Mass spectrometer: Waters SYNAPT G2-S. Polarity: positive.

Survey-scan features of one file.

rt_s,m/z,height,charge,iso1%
160,297.167,1.3e3,-,-
160,247.132,1.0e3,-,-
161,167.107,2.5e3,-,-
161,151.112,2.5e3,-,-
161,447.092,2.3e3,-,-
161,175.148,2.0e3,-,-
161,196.133,2.0e3,-,-
161,241.143,9.5e2,-,-
161,280.096,6.3e2,-,-
161,263.164,4.8e2,-,-
162,173.132,2.8e3,-,-
162,153.091,1.4e3,-,-
162,204.103,1.1e3,-,-
162,145.029,5.9e2,-,-
163,287.146,4.8e3,-,-
163,177.055,1.7e3,-,-
163,273.167,1.1e3,-,-
163,413.179,8.9e2,-,-
163,459.128,8.7e2,-,-
164,198.132,1.1e3,-,-
164,383.131,1.0e3,-,-
164,292.121,8.5e2,-,-
164,165.128,5.9e2,-,-
164,117.070,5.1e2,-,-
165,269.136,3.8e3,-,-
165,221.128,2.5e3,-,-
165,148.079,2.0e3,-,-
165,179.118,1.8e3,-,-
165,291.120,1.2e3,-,-
165,180.103,7.5e2,-,-
166,246.043,3.9e3,-,-
166,174.058,2.3e3,-,-
166,186.091,2.2e3,-,-
166,190.087,1.5e3,-,-
166,118.065,1.4e3,-,-
166,120.996,1.2e3,-,-
166,236.092,5.6e2,-,-
168,385.146,2.4e3,-,-
168,667.297,1.3e3,-,-
168,387.160,1.2e3,-,-
168,277.144,1.0e3,-,-
168,193.086,8.8e2,-,-
168,279.120,5.5e2,-,-
169,501.172,4.1e3,-,-
169,285.148,3.3e3,-,-
169,107.049,3.2e3,-,-
169,159.080,2.3e3,-,-
169,287.091,1.7e3,-,-
169,147.081,1.4e3,-,-
169,173.096,8.3e2,-,-
169,221.117,6.6e2,-,-
169,247.132,4.6e2,-,-
170,119.086,2.4e3,-,-
170,409.183,2.2e3,-,-
170,189.127,1.9e3,-,-
170,239.126,1.4e3,-,-
170,423.162,1.4e3,-,-
170,171.119,1.0e3,-,-
170,321.167,6.9e2,-,-
170,161.132,3.3e2,-,-
171,371.167,3.1e3,-,-
171,133.101,3.0e3,-,-
171,237.148,2.8e3,-,-
171,191.107,2.5e3,-,-
171,285.075,2.3e3,-,-
171,255.159,2.1e3,-,-
171,351.016,7.6e2,-,-
171,203.144,4.5e2,-,-
172,163.112,1.6e3,-,-
172,306.131,1.3e3,-,-
172,463.087,1.2e3,-,-
172,279.170,9.3e2,-,-
173,331.125,3.2e3,-,-
173,268.155,2.7e3,-,-
173,192.102,1.8e3,-,-
173,197.117,1.6e3,-,-
173,298.148,4.9e2,-,-
173,160.076,3.5e2,-,-
174,275.091,2.6e3,-,-
174,249.149,1.8e3,-,-
174,242.139,1.3e3,-,-
174,240.159,1.1e3,-,-
174,231.139,1.1e3,-,-
174,181.049,5.9e2,-,-
174,257.081,5.0e2,-,-
174,261.148,3.9e2,-,-
175,195.174,6.1e3,-,-
175,427.170,5.4e3,1,22
175,213.185,5.0e3,-,-
175,107.086,3.9e3,-,-
175,389.216,2.9e3,-,-
175,135.117,2.2e3,-,-
175,235.167,2.0e3,1,18
175,447.092,1.6e3,-,-
175,227.128,1.2e3,-,-
175,214.085,9.9e2,-,-
175,371.206,9.5e2,-,-
175,149.133,9.0e2,-,-
175,525.132,8.4e2,-,-
175,157.122,8.2e2,-,-
175,223.095,6.0e2,-,-
175,237.112,5.8e2,-,-
176,170.060,5.4e3,-,-
176,387.162,5.0e3,1,21
176,267.156,4.1e3,-,-
176,203.127,2.0e3,-,-
176,185.117,1.4e3,-,-
176,207.065,1.2e3,-,-
176,403.136,8.1e2,-,-
176,224.128,7.0e2,-,-
176,473.168,6.1e2,-,-
177,226.144,4.0e3,-,-
177,153.055,7.8e2,-,-
177,317.101,7.0e2,-,-
177,644.182,6.3e2,-,-
177,451.124,5.5e2,-,-
178,167.107,2.5e3,-,-
178,320.152,6.0e2,-,-
178,360.146,5.7e2,-,-
178,123.080,3.8e2,-,-
178,132.081,3.5e2,-,-
180,130.050,5.9e3,-,-
180,412.197,4.9e3,-,-
180,151.076,3.5e3,-,-
180,140.107,2.8e3,-,-
180,330.134,2.3e3,-,-
180,248.130,1.6e3,-,-
180,111.081,1.3e3,-,-
180,297.167,1.1e3,-,-
180,181.122,6.0e2,-,-
180,225.122,6.0e2,-,-
180,163.076,5.4e2,-,-
180,159.117,4.7e2,-,-
180,393.188,4.2e2,-,-
181,308.152,4.5e3,-,-
181,241.144,2.8e3,-,-
181,269.172,2.3e3,1,25
181,149.096,1.9e3,-,-
181,295.152,1.2e3,-,-
181,401.142,1.1e3,-,-
181,161.099,1.1e3,-,-
181,309.167,7.0e2,-,-
181,225.110,4.2e2,-,-
181,374.254,4.0e2,-,-
182,264.121,4.1e3,-,-
182,612.228,3.1e3,-,-
182,125.096,3.0e3,-,-
182,139.112,1.7e3,-,-
182,191.144,1.4e3,-,-
182,163.112,1.2e3,-,-
182,265.107,1.1e3,-,-
182,195.137,9.0e2,-,-
182,355.048,5.5e2,-,-
183,177.164,2.0e3,-,-
183,209.153,9.7e2,-,-
183,369.152,7.9e2,-,-
184,237.148,4.6e3,-,-
184,251.162,4.2e3,-,-
184,219.138,2.7e3,-,-
184,211.169,9.5e2,-,-
185,457.088,6.3e3,-,-
185,419.134,5.5e3,-,-
185,123.044,4.8e3,-,-
185,308.104,3.2e3,-,-
185,867.227,3.1e3,-,-
185,107.049,3.0e3,-,-
185,133.065,2.3e3,-,-
185,479.165,1.5e3,-,-
185,245.154,8.9e2,-,-
185,212.090,8.4e2,-,-
185,304.061,6.7e2,-,-
186,435.113,5.6e3,1,20
186,465.073,4.1e3,-,-
186,547.068,2.5e3,-,-
186,149.060,2.1e3,-,-
186,319.061,9.5e2,-,-
186,433.123,7.0e2,-,-
186,265.144,4.3e2,-,-
186,175.076,3.2e2,-,-
187,313.162,1.6e3,-,-
187,121.065,1.0e3,-,-
187,193.159,8.8e2,-,-
187,203.069,5.8e2,-,-
188,667.296,3.4e3,-,-
188,181.086,3.3e3,-,-
188,413.214,1.2e3,-,-
188,304.157,6.7e2,-,-
188,302.197,6.3e2,-,-
188,268.154,5.8e2,-,-
189,279.134,4.2e3,-,-
189,150.092,1.5e3,-,-
189,276.126,1.1e3,-,-
190,105.070,1.5e3,-,-
190,346.168,6.7e2,-,-
190,277.142,5.2e2,-,-
190,423.174,3.9e2,-,-
191,147.044,6.0e3,-,-
191,255.102,4.8e3,-,-
191,859.242,4.2e3,1,46
191,401.124,3.5e3,-,-
191,165.055,2.2e3,-,-
191,193.123,2.0e3,-,-
191,189.054,1.8e3,-,-
191,253.143,1.6e3,-,-
191,151.112,1.6e3,-,-
191,135.081,1.5e3,-,-
191,137.060,1.2e3,-,-
191,350.163,6.3e2,-,-
191,234.150,4.8e2,-,-
191,224.129,3.7e2,-,-
192,339.123,4.9e3,-,-
192,285.112,3.6e3,-,-
192,347.091,3.0e3,-,-
192,269.136,2.0e3,-,-
192,165.127,1.1e3,-,-
192,211.133,8.7e2,-,-
192,876.211,7.3e2,-,-
192,199.022,7.0e2,-,-
192,503.085,6.7e2,-,-
192,159.029,4.9e2,-,-
193,271.060,4.3e3,-,-
193,519.112,3.0e3,-,-
193,259.096,1.7e3,-,-
193,252.159,4.3e2,-,-
194,163.112,5.3e3,1,12
194,240.160,3.5e3,-,-
194,121.102,3.0e3,-,-
194,110.061,2.5e3,-,-
194,191.143,2.4e3,-,-
194,135.117,1.7e3,-,-
194,209.154,9.5e2,-,-
194,1132.111,8.6e2,3,168
194,109.065,5.6e2,-,-
194,137.133,4.4e2,-,-
196,287.196,3.8e3,-,-
196,106.066,2.0e3,-,-
196,425.177,1.3e3,-,-
196,376.222,9.3e2,-,-
196,193.086,4.5e2,-,-
196,231.138,4.1e2,-,-
197,235.133,2.8e3,-,-
197,217.122,1.9e3,-,-
197,275.125,1.8e3,-,-
197,189.127,1.2e3,-,-
197,207.138,1.2e3,-,-
197,233.117,5.9e2,-,-
197,267.158,4.7e2,-,-
197,123.081,3.9e2,-,-
198,266.138,2.5e3,-,-
198,325.085,9.9e2,-,-
198,306.132,7.3e2,-,-
199,335.022,4.4e3,-,-
199,181.123,3.0e3,-,-
199,331.081,2.9e3,-,-
199,477.103,2.8e3,-,-
199,257.082,6.7e2,-,-
199,859.189,6.6e2,-,-
199,371.167,5.6e2,-,-
199,227.070,4.0e2,-,-
200,277.047,2.3e3,1,22
200,280.152,2.1e3,-,-
200,481.112,1.6e3,-,-
200,147.117,1.1e3,-,-
200,287.091,1.1e3,-,-
200,301.070,9.8e2,-,-
200,209.048,6.9e2,-,-
200,199.075,6.5e2,-,-
200,139.007,3.9e2,-,-
201,415.163,3.5e3,1,19
201,227.059,2.7e3,-,-
201,211.094,1.6e3,-,-
201,161.060,1.5e3,-,-
201,251.127,1.2e3,-,-
201,193.122,9.8e2,-,-
201,401.176,9.1e2,-,-
201,297.168,9.0e2,-,-
201,330.137,6.0e2,-,-
201,279.157,3.9e2,-,-
202,273.112,1.1e3,-,-
202,199.181,7.0e2,-,-
202,235.170,5.6e2,-,-
202,167.107,4.5e2,-,-
202,245.153,3.6e2,-,-
202,153.055,3.6e2,-,-
203,226.144,1.5e3,-,-
203,295.152,1.3e3,-,-
203,151.112,9.5e2,-,-
203,336.025,6.7e2,-,-
203,267.139,4.6e2,-,-
204,265.106,5.9e2,-,-
204,255.160,4.5e2,-,-
205,460.210,1.7e3,-,-
205,477.102,1.1e3,-,-
205,230.139,6.5e2,-,-
205,303.088,5.2e2,-,-
205,309.169,3.9e2,-,-
205,181.050,3.5e2,-,-
206,271.060,4.2e3,1,15
206,130.065,4.2e3,-,-
206,197.081,2.8e3,-,-
206,282.181,2.3e3,-,-
206,541.802,2.2e3,2,69
206,293.138,2.1e3,-,-
206,358.223,1.5e3,-,-
206,504.207,1.3e3,-,-
206,275.090,1.2e3,-,-
206,165.091,1.1e3,-,-
206,197.118,1.0e3,-,-
206,151.076,6.5e2,-,-
206,137.060,3.8e2,-,-
206,137.097,3.5e2,-,-
207,141.092,2.9e3,-,-
207,193.086,1.4e3,-,-
207,198.113,8.7e2,-,-
207,370.222,5.3e2,-,-
207,339.178,4.6e2,-,-
207,121.066,4.2e2,-,-
208,238.106,4.9e3,-,-
208,216.123,1.2e3,-,-
208,219.138,1.2e3,-,-
208,337.037,6.1e2,-,-
208,248.132,5.7e2,-,-
208,307.058,5.4e2,-,-
208,177.092,4.4e2,-,-
209,247.133,2.2e3,-,-
209,315.123,1.1e3,-,-
209,201.129,8.4e2,-,-
209,252.121,8.0e2,-,-
209,205.123,5.4e2,-,-
209,144.992,4.1e2,-,-
209,131.086,4.1e2,-,-
209,318.134,3.3e2,-,-
209,145.029,3.3e2,-,-
210,209.117,6.4e3,-,-
210,275.125,3.9e3,-,-
210,234.149,3.7e3,-,-
210,235.133,3.3e3,-,-
210,168.102,2.3e3,-,-
210,342.054,2.2e3,-,-
210,356.243,1.6e3,-,-
210,181.086,1.2e3,-,-
210,132.081,8.9e2,-,-
210,178.088,5.6e2,-,-
212,195.100,2.6e3,-,-
212,385.183,1.5e3,-,-
212,144.081,8.7e2,-,-
212,186.092,7.3e2,-,-
212,205.087,7.0e2,-,-
212,113.964,3.2e2,-,-
213,285.076,6.3e3,1,12
213,162.022,3.8e3,-,-
213,215.127,1.1e3,-,-
213,413.142,7.2e2,-,-
213,237.110,4.2e2,-,-
213,262.110,3.8e2,-,-
213,123.117,3.2e2,-,-
214,256.154,3.2e3,-,-
214,278.137,2.8e3,-,-
214,489.139,1.6e3,-,-
214,374.254,1.3e3,-,-
214,252.160,9.4e2,-,-
214,181.123,8.2e2,-,-
214,383.167,7.4e2,-,-
215,133.101,4.9e3,-,-
215,211.170,4.3e3,-,-
215,193.159,3.6e3,-,-
215,557.066,2.8e3,-,-
215,119.086,2.4e3,-,-
215,425.154,2.4e3,-,-
215,369.191,2.1e3,-,-
215,387.202,2.0e3,-,-
215,259.097,1.0e3,-,-
215,233.152,1.0e3,-,-
215,238.143,9.6e2,-,-
215,404.228,9.4e2,-,-
215,617.092,9.2e2,-,-
215,433.113,8.2e2,-,-
215,215.071,5.2e2,-,-
217,254.139,1.9e3,-,-
217,341.219,1.9e3,-,-
217,294.131,1.9e3,-,-
217,179.106,1.8e3,-,-
217,272.149,1.2e3,-,-
217,268.154,8.0e2,-,-
217,226.144,3.7e2,-,-
218,308.147,2.6e3,-,-
218,175.112,7.0e2,-,-
219,372.238,6.2e3,1,24
219,265.142,1.1e3,-,-
219,194.118,6.4e2,-,-
219,301.163,5.8e2,-,-
219,207.066,5.3e2,-,-
219,337.162,5.3e2,-,-
219,269.136,4.2e2,-,-
219,225.148,3.7e2,-,-
219,165.054,3.4e2,-,-
220,398.253,7.9e2,-,-
220,161.060,4.3e2,-,-
220,171.150,3.2e2,-,-
220,149.060,2.8e2,-,-
